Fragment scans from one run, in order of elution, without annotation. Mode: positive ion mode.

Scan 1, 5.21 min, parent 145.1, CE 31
85.1 [100]; 127.0 [54]; 86.1 [6]; 103.1 [5]; 99.0 [4]

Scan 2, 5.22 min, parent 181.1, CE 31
134.1 [100]; 133.1 [58]; 135.1 [25]; 116.1 [13]; 163.1 [8]; 132.3 [6]; 162.0 [5]; 149.0 [4];
161.0 [3]

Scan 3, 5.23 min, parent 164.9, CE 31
133.0 [100]; 132.0 [8]; 134.0 [2]

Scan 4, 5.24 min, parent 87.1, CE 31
55.1 [100]; 69.2 [63]; 57.2 [10]

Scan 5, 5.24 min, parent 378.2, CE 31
360.9 [100]; 289.0 [32]; 145.0 [29]; 216.6 [16]; 288.3 [4]

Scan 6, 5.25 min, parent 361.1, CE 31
361.2 [100]; 317.0 [55]; 333.1 [42]; 329.1 [40]; 342.4 [36]; 343.6 [34]; 317.9 [27]; 332.1 [24];
328.0 [24]; 346.2 [23]; 300.1 [22]; 314.9 [22]; 319.2 [20]; 329.9 [19]; 344.4 [19]; 277.1 [19];
331.1 [19]; 340.5 [18]

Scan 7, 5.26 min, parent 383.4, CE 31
383.2 [100]; 365.4 [50]; 293.2 [31]; 364.4 [31]; 330.4 [27]; 350.3 [16]; 325.3 [14]; 327.0 [13];
145.5 [12]; 255.6 [12]; 304.0 [11]; 292.0 [10]; 359.3 [10]; 322.4 [10]; 336.5 [9]; 237.1 [8];
335.4 [7]; 351.3 [7]

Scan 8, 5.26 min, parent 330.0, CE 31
311.1 [100]; 298.9 [48]; 312.1 [47]; 297.2 [45]; 301.4 [42]; 330.2 [37]; 287.3 [28]; 314.1 [27];
286.1 [25]; 275.3 [22]; 285.0 [21]; 185.4 [21]; 283.2 [21]; 255.2 [21]; 241.8 [20]; 271.3 [20];
303.1 [19]; 273.0 [19]

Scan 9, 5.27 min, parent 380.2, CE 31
361.9 [100]; 290.0 [17]; 145.0 [11]; 289.2 [10]; 146.0 [7]; 216.8 [7]; 217.8 [6]; 363.1 [5]

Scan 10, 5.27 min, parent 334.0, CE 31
301.1 [100]; 315.1 [81]; 286.9 [62]; 299.3 [53]; 317.2 [48]; 277.4 [48]; 316.3 [38]; 222.6 [37];
305.2 [36]; 288.8 [35]; 303.1 [34]; 259.6 [31]; 273.2 [28]; 302.1 [27]; 298.5 [23]; 189.2 [22];
278.2 [21]; 321.0 [21]

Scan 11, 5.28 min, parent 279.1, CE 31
205.0 [100]; 149.0 [28]; 204.4 [18]; 219.2 [2]

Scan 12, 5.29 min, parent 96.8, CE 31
55.4 [100]; 69.1 [100]; 79.0 [25]; 67.3 [10]

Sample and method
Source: Rattus norvegicus
MS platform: Thermo Q Exactive Orbitrap
Run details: method: positive mode, reversed phase C18-PFP; material: brain tissue; chromatography: Reversed phase; ACE Excel 2 C18-PFP (100 x 2.1mm, 2um)
Dataset: Cocaine administration and withdrawal
Accession: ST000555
